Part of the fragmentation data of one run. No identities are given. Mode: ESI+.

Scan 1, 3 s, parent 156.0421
(57.916 2) (72.938 28) (74.097 19) (81.889 2) (85.939 2)
(90.948 12) (108.958 3) (112.053 2) (113.964 45) (115.965 4)
(130.063 13) (131.974 26) (132.976 4) (156.042 100)

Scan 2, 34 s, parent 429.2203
(70.066 9) (73.022 5) (84.081 6) (86.097 10) (129.102 13)
(136.062 9) (214.186 5) (271.128 9) (392.154 6) (429.222 100)

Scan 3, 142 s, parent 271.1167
(70.066 12) (86.097 11) (248.024 11) (266.034 11) (271.117 100)

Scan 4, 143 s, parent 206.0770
(57.071 13) (85.065 11) (120.081 8) (175.087 12) (178.050 6)
(183.060 14) (188.067 12) (206.077 100)

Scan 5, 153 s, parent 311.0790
(70.066 4) (74.046 2) (83.086 2) (84.081 3) (86.097 6)
(87.949 2) (116.071 3) (117.987 2) (129.103 2) (311.079 100)

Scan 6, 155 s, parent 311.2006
(56.051 12) (58.939 10) (70.066 28) (72.081 14) (84.081 15)
(85.971 12) (86.097 29) (107.086 16) (116.071 20) (231.756 13)
(311.199 100)

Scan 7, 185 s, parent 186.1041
(56.966 6) (70.066 11) (72.081 6) (86.097 10) (121.034 5)
(162.055 9) (183.978 7) (186.104 100)

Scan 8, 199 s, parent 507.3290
(70.066 7) (72.082 5) (86.097 15) (108.945 5) (120.081 9)
(243.074 5) (507.331 100)

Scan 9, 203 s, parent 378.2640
(55.055 7) (67.055 10) (81.070 16) (86.097 9) (107.086 8)
(109.101 16) (119.086 7) (133.102 10) (145.101 9) (147.116 7)
(155.085 7) (157.101 17) (159.118 12) (183.117 8) (195.117 8)
(197.134 7) (206.224 7) (209.132 11) (211.148 10) (223.148 14)
(235.146 7) (251.179 16) (266.949 7) (276.137 7) (360.254 24)
(378.261 100)

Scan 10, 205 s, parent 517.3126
(53.063 4) (84.081 5) (85.894 4) (86.097 12) (120.081 4)
(517.317 100)

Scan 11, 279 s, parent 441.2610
(69.071 10) (81.071 15) (95.086 17) (109.102 10) (143.085 8)
(145.101 12) (147.118 8) (159.117 13) (161.132 8) (255.230 7)
(294.245 9) (313.180 9) (401.920 7) (441.255 100)

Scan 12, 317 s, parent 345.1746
(56.966 25) (81.070 21) (83.924 11) (133.102 15) (145.809 12)
(147.117 22) (147.945 13) (157.197 12) (161.132 11) (165.090 20)
(165.970 11) (189.128 34) (223.054 13) (249.835 14) (313.855 14)
(345.171 100)

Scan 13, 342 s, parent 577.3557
(78.896 6) (193.875 6) (277.090 100) (447.876 7) (577.358 70)

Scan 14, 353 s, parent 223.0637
(56.966 38) (79.107 39) (175.003 48) (201.061 42) (223.063 100)

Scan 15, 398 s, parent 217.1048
(80.948 21) (98.017 6) (121.102 10) (135.117 8) (156.914 6)
(157.025 11) (161.132 11) (192.177 8) (217.104 100)

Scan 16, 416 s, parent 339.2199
(50.811 2) (51.157 3) (57.594 3) (67.739 4) (117.494 4)
(168.704 4) (221.477 4) (321.210 32) (339.221 100)

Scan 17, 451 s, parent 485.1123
(114.971 4) (194.792 4) (287.294 4) (485.113 100)

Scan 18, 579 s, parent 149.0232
(121.029 11) (149.024 100)

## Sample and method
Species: Rattus norvegicus
Mass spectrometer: Q Exactive
Study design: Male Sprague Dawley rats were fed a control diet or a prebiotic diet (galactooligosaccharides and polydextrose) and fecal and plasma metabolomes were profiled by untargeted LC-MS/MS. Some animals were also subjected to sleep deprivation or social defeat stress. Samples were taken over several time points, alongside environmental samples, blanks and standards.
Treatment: control diet
Method: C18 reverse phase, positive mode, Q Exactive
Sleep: ad libitum
Strain: Sprague Dawley
Material: feces
Extract: methanol-water methanol-water (1:1)
Latitude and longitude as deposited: 42.06 N, 87.67 W
Time: time point 4
Project: ONR Primary - Stool and Plasma
Keywords: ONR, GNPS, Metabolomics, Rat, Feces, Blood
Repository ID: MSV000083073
